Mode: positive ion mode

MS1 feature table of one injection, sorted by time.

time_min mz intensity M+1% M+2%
13.16 114.970 8.1e0 - -
13.17 140.995 3.7e1 - -
13.17 124.958 9.1e0 - -
13.17 101.970 8.1e0 - -
13.18 158.964 3.1e1 - -
13.18 157.995 7.5e0 - -
13.19 165.985 2.2e1 - -
13.21 313.902 1.3e1 - -
13.22 101.005 1.0e1 - -
13.22 138.986 7.1e0 - -
13.23 101.071 1.9e1 - -
13.23 128.947 1.4e1 - -
13.24 161.977 1.0e1 - -
13.25 115.964 3.4e1 - -
13.25 337.274 2.9e1 - -
13.25 137.960 1.1e1 - -
13.25 110.516 8.1e0 - -
13.26 140.990 3.3e1 - -
13.28 100.011 2.4e1 - -
13.28 158.961 3.6e1 - -
13.28 112.517 3.5e1 - -
13.28 526.424 1.1e1 - -
13.29 417.239 1.8e1 - -
13.29 102.091 7.4e0 - -
13.30 128.955 1.7e1 - -
13.32 165.988 2.6e1 - -
13.32 112.962 8.1e0 - -
13.33 182.964 4.7e1 - -
13.33 186.979 2.9e1 - -
13.33 101.506 1.8e1 - -
13.33 100.953 1.1e1 - -
13.33 130.975 7.5e0 - -
13.34 137.968 1.3e1 - -
13.35 295.892 7.1e0 - -
13.35 108.962 7.1e0 - -
13.36 110.521 8.1e0 - -
13.38 526.443 1.0e1 - -
13.39 115.967 3.2e1 - -
13.39 182.189 7.1e0 - -
13.40 223.983 3.2e1 - -
13.40 125.961 1.2e1 - -
13.41 337.268 3.0e1 - -
13.42 241.886 3.9e1 - -
13.42 140.994 3.7e1 - -
13.42 186.973 3.5e1 - -
13.42 340.356 1.8e1 - -
13.42 102.507 7.1e0 - -
13.43 141.955 5.0e1 - -
13.43 145.955 3.0e1 - -
13.43 144.983 1.9e1 - -
13.44 102.092 7.5e0 - -
13.45 243.884 4.6e1 - -
13.45 141.989 3.1e1 - -
13.46 112.517 4.6e1 - -
13.46 156.987 1.9e1 - -
13.46 101.009 1.5e1 - -
13.47 182.964 4.7e1 - -
13.48 101.508 1.7e1 - -
13.48 256.915 1.2e1 - -
13.50 147.945 9.1e0 - -
13.50 482.402 1.1e1 - -
13.50 111.973 9.1e0 - -
13.51 313.901 1.4e1 - -
13.52 113.962 3.1e1 - -
13.52 115.965 3.1e1 - -
13.52 101.069 2.0e1 - -
13.52 154.995 1.6e1 - -
13.52 291.608 1.3e1 - -
13.53 142.991 1.1e1 - -
13.53 178.998 9.1e0 - -
13.53 146.978 7.1e0 - -
13.54 578.192 1.2e1 - -
13.55 182.966 4.7e1 - -
13.55 256.918 2.3e1 - -
13.55 284.910 1.7e1 - -
13.55 117.956 1.2e1 - -
13.55 270.598 9.5e0 - -
13.56 505.250 3.5e1 37 -
13.56 165.989 2.9e1 - -
13.56 153.969 1.4e1 - -
13.57 186.978 3.8e1 - -
13.58 312.260 5.1e1 - -
13.58 290.612 1.9e1 - -
13.59 537.180 2.1e1 - -
13.59 101.074 1.7e1 - -
13.59 101.968 8.1e0 - -
13.59 102.128 8.1e0 - -
13.59 108.966 7.1e0 - -
13.60 241.884 3.8e1 - -
13.60 300.974 1.5e1 - -
13.61 140.996 4.1e1 - -
13.61 256.910 1.6e1 - -
13.61 137.966 1.6e1 - -
13.62 110.018 4.3e1 - -
13.62 101.507 1.7e1 - -
13.63 541.189 2.9e1 - -
13.64 243.884 4.1e1 - -
13.64 100.013 2.3e1 - -
13.64 271.096 1.8e1 - -
13.64 112.966 1.1e1 - -
13.64 108.961 7.1e0 - -
13.65 270.092 3.2e1 - -
13.65 284.911 2.3e1 - -
13.65 159.972 1.0e1 - -
13.65 110.518 8.1e0 - -
13.66 483.267 4.2e1 - -
13.66 115.965 3.5e1 - -
13.66 639.112 1.2e1 - -
13.67 302.982 3.0e1 - -
13.67 145.955 2.8e1 - -
13.67 438.389 9.4e0 - -
13.67 130.964 7.1e0 - -
13.67 159.967 6.4e0 - -
13.67 165.984 1.8e1 - -
13.67 536.194 1.5e1 - -
13.67 538.178 9.2e0 - -
13.68 578.180 1.4e1 - -
13.69 109.516 7.1e0 - -
13.70 113.966 2.8e1 - -
13.70 965.526 1.5e1 - -
13.70 399.301 1.2e1 - -
13.70 570.450 7.1e0 - -
13.71 270.093 3.7e1 - -
13.71 541.181 2.5e1 - -
13.72 505.256 4.2e1 - -
13.72 270.097 3.3e1 - -
13.72 883.570 7.1e0 - -
13.72 302.974 2.9e1 - -
13.72 114.010 1.0e1 - -
13.72 102.094 1.0e1 - -
13.72 149.027 8.1e0 - -
13.73 243.881 5.0e1 - -
13.73 113.963 2.7e1 - -
13.73 284.906 1.9e1 - -
13.73 178.995 1.1e1 - -
13.74 142.993 2.5e1 - -
13.74 424.374 8.1e0 - -
13.74 686.114 7.1e0 - -
13.74 580.221 7.1e0 - -
13.75 243.887 3.9e1 - -
13.77 421.351 1.1e1 - -
13.77 185.990 8.1e0 - -
13.78 158.962 2.1e1 - -
13.78 182.187 9.1e0 - -
13.78 791.597 7.1e0 - -
13.78 117.960 1.5e1 - -
13.79 258.910 1.2e1 - -
13.80 746.551 1.5e1 - -
13.80 153.956 9.1e0 - -
13.81 182.966 5.0e1 - -
13.82 112.516 3.6e1 - -
13.82 100.010 2.2e1 - -
13.82 101.011 1.4e1 - -
13.83 140.995 4.6e1 - -
13.83 142.989 3.6e1 - -
13.83 795.536 1.1e1 - -
13.83 102.506 7.1e0 - -
13.84 186.979 4.3e1 - -
13.84 142.992 1.6e1 - -
13.84 747.540 8.1e0 - -
13.84 112.962 6.8e0 - -
13.85 408.367 1.5e1 - -
13.85 286.913 1.3e1 - -
13.86 394.352 1.4e1 - -
13.86 101.505 1.2e1 - -
13.86 363.309 8.1e0 - -
13.87 256.919 1.7e1 - -
13.88 790.581 1.1e1 - -
13.89 223.985 2.5e1 - -
13.89 158.959 2.1e1 - -
13.89 746.562 1.1e1 - -
13.89 207.013 8.1e0 - -
13.89 250.862 7.1e0 - -
13.89 453.394 7.1e0 - -
13.89 115.964 3.7e1 - -
13.89 245.878 2.4e1 - -
13.89 424.352 7.8e0 - -
13.90 492.436 7.1e0 - -
13.91 115.968 3.4e1 - -
13.92 140.997 5.2e1 - -
13.92 100.012 2.1e1 - -
13.92 834.632 6.3e0 - -
13.93 243.882 4.7e1 - -
13.93 284.909 2.4e1 - -
13.93 702.529 1.4e1 - -
13.93 526.427 8.1e0 - -
13.93 149.021 8.1e0 - -
13.94 746.549 1.2e1 - -
13.94 839.573 1.0e1 - -
13.95 142.989 2.5e1 - -
13.95 242.885 7.7e0 - -
13.96 878.654 1.5e1 - -
13.96 291.886 8.1e0 - -
13.98 114.014 1.1e1 - -
13.99 182.968 4.5e1 - -
13.99 100.010 2.2e1 - -
13.99 101.008 1.3e1 - -
13.99 140.961 1.1e1 - -
13.99 186.982 4.4e1 - -
13.99 117.964 1.7e1 - -
13.99 166.986 7.1e0 - -
13.99 102.090 7.1e0 - -
14.00 575.409 7.1e0 - -
14.01 141.959 4.6e1 - -
14.01 154.971 1.9e1 - -
14.01 839.567 1.1e1 - -
14.02 417.237 1.2e1 - -
14.03 101.070 2.0e1 - -
14.05 526.436 9.1e0 - -
14.05 295.894 7.1e0 - -
14.05 243.886 5.0e1 - -
14.05 140.995 4.4e1 - -
14.05 452.418 1.3e1 - -
14.05 258.892 9.1e0 - -
14.06 130.963 8.1e0 - -
14.09 141.986 4.9e1 - -
14.09 482.405 9.9e0 - -
14.10 399.296 1.2e1 - -
14.10 115.967 3.6e1 - -
14.11 422.384 1.5e1 - -
14.11 614.485 1.2e1 - -
14.12 113.015 3.8e1 - -
14.12 154.970 1.8e1 - -
14.12 487.352 1.3e1 - -
14.13 245.879 2.8e1 - -
14.13 100.012 2.2e1 - -
14.13 101.510 1.7e1 - -
14.13 124.962 9.1e0 - -
14.13 453.796 8.1e0 - -
14.13 102.508 7.1e0 - -
14.14 256.917 1.9e1 - -
14.14 183.963 1.0e1 - -
14.14 102.095 9.1e0 - -
14.14 707.487 8.1e0 - -
14.15 141.955 4.6e1 - -
14.15 429.304 7.1e0 - -
14.16 165.987 2.2e1 - -
14.16 154.995 1.2e1 - -
14.16 178.986 1.2e1 - -
14.17 110.020 2.7e1 - -
14.18 244.887 1.1e1 - -
14.18 422.379 1.0e1 - -
14.18 574.544 1.0e1 - -
14.18 102.126 8.1e0 - -
14.18 636.651 7.1e0 - -
14.18 624.618 6.3e0 - -
14.19 223.991 3.6e1 - -
14.20 117.961 1.4e1 - -
14.21 137.964 9.1e0 - -
14.21 242.882 8.1e0 - -
14.21 172.988 7.1e0 - -
14.21 492.458 1.0e1 - -
14.21 146.976 7.8e0 - -
14.22 114.015 1.5e1 - -
14.22 746.525 7.1e0 - -
14.23 145.955 2.8e1 - -
14.23 614.465 1.3e1 - -
14.24 632.612 1.0e1 - -
14.25 101.507 2.1e1 - -
14.25 540.552 1.2e1 - -
14.25 452.422 1.1e1 - -
14.25 660.654 1.1e1 - -
14.25 408.358 1.1e1 - -
14.25 113.517 7.1e0 - -
14.25 579.588 6.2e0 - -
14.27 115.963 3.3e1 - -
14.27 138.980 1.3e1 - -
14.28 101.968 8.1e0 - -
14.28 636.626 8.1e0 - -
14.28 481.448 8.1e0 - -
14.29 182.961 4.3e1 - -
14.29 610.628 1.1e1 - -
14.29 140.954 9.3e0 - -
14.30 284.912 2.8e1 - -
14.30 506.480 1.1e1 - -
14.30 516.445 7.1e0 - -
14.30 534.501 7.1e0 - -
14.31 141.982 5.0e1 - -
14.31 608.603 8.1e0 - -
14.32 128.955 1.1e1 - -
14.32 494.478 9.1e0 - -
14.32 147.949 7.1e0 - -
14.32 355.280 1.0e1 - -
14.32 457.328 7.9e0 - -
14.33 153.961 1.0e1 - -
14.33 602.564 7.1e0 - -
14.33 468.464 7.1e0 - -
14.33 109.515 7.1e0 - -
14.33 146.979 6.9e0 - -
14.34 100.957 8.1e0 - -
14.34 149.024 7.1e0 - -
14.35 478.438 1.4e1 - -
14.35 616.606 1.2e1 - -
14.35 592.554 9.1e0 - -
14.35 632.593 7.1e0 - -
14.36 110.017 2.8e1 - -
14.36 560.494 1.2e1 - -
14.36 518.493 1.0e1 - -
14.37 664.666 7.1e0 - -
14.38 223.988 3.6e1 - -
14.38 101.008 1.8e1 - -
14.38 158.960 1.5e1 - -
14.38 578.562 1.3e1 - -
14.38 552.541 1.1e1 - -
14.38 548.503 1.1e1 - -
14.38 534.506 9.3e0 - -
14.38 470.462 8.1e0 - -
14.38 115.966 3.4e1 - -
14.38 144.976 1.5e1 - -
14.38 102.091 9.0e0 - -
14.40 465.253 1.8e1 - -
14.40 377.331 1.1e1 - -
14.42 468.444 1.3e1 - -
14.42 494.806 9.8e0 - -
14.42 178.991 9.1e0 - -
14.42 602.575 7.1e0 - -
14.43 112.517 4.4e1 - -
14.43 223.984 3.4e1 - -
14.43 165.984 1.9e1 - -
14.43 620.616 1.3e1 - -
14.43 650.648 7.5e0 - -
14.43 100.013 2.0e1 - -
14.43 490.446 8.1e0 - -
14.44 245.884 2.9e1 - -
14.44 124.964 8.1e0 - -
14.45 506.460 1.3e1 - -
14.45 101.961 1.0e1 - -
14.45 140.958 9.4e0 - -
14.45 582.595 8.4e0 - -
14.46 284.912 3.0e1 - -
14.46 114.015 9.1e0 - -
14.47 532.478 9.4e0 - -
14.48 367.185 2.9e1 - -
14.48 117.964 1.3e1 - -
14.48 660.636 8.1e0 - -
14.49 484.389 9.1e0 - -
14.49 394.358 9.1e0 - -
14.49 186.984 4.3e1 - -
14.49 270.598 9.3e0 - -
14.49 456.467 7.1e0 - -
14.50 630.587 9.1e0 - -
14.50 101.968 8.1e0 - -
14.51 508.492 1.6e1 - -
14.51 101.504 1.4e1 - -
14.51 478.450 1.4e1 - -
14.51 604.586 1.2e1 - -
14.51 622.622 9.1e0 - -
14.52 241.885 2.5e1 - -
14.53 338.343 1.2e1 - -
14.53 302.900 9.0e0 - -
14.54 141.984 4.7e1 - -
14.54 223.991 3.2e1 - -
14.54 506.453 1.3e1 - -
14.54 145.952 3.3e1 - -
14.54 100.011 2.4e1 - -
14.54 609.615 8.1e0 - -
14.55 468.441 2.0e1 - -
14.55 182.188 1.6e1 - -
14.56 630.605 1.3e1 - -
14.56 480.456 1.2e1 - -
14.57 245.879 3.0e1 - -
14.57 621.614 8.8e0 - -
14.58 244.889 1.9e1 - -
14.58 496.468 1.6e1 - -
14.58 456.454 1.0e1 - -
14.58 490.440 9.1e0 - -
14.58 146.982 8.1e0 - -
14.58 102.505 8.1e0 - -
14.59 311.256 5.1e1 - -
14.59 483.279 2.5e1 - -
14.59 540.181 1.4e1 - -
14.59 464.424 8.1e0 - -
14.60 144.983 1.9e1 - -
14.60 580.587 1.3e1 - -
14.60 519.475 9.1e0 - -
14.61 539.186 4.5e1 - -
14.61 271.092 2.3e1 - -
14.61 564.552 2.0e1 - -
14.61 452.414 1.5e1 - -
14.63 505.248 4.5e1 - -
14.63 512.511 1.0e1 - -
14.63 487.329 8.1e0 - -
14.63 352.315 8.1e0 - -
14.64 270.094 5.1e1 - -
14.64 186.978 4.6e1 - -
14.64 125.969 8.1e0 - -
14.65 101.508 2.5e1 - -
14.65 165.993 2.1e1 - -
14.65 113.966 1.8e1 - -
14.65 442.437 1.3e1 - -
14.65 100.955 6.6e0 - -
14.66 606.598 1.9e1 - -
14.66 566.562 1.5e1 - -
14.66 117.963 1.5e1 - -
14.66 470.470 1.3e1 - -
14.66 641.118 1.1e1 - -
14.67 522.497 1.8e1 - -
14.67 532.480 1.4e1 - -
14.67 113.960 1.4e1 - -
14.68 270.097 4.8e1 - -
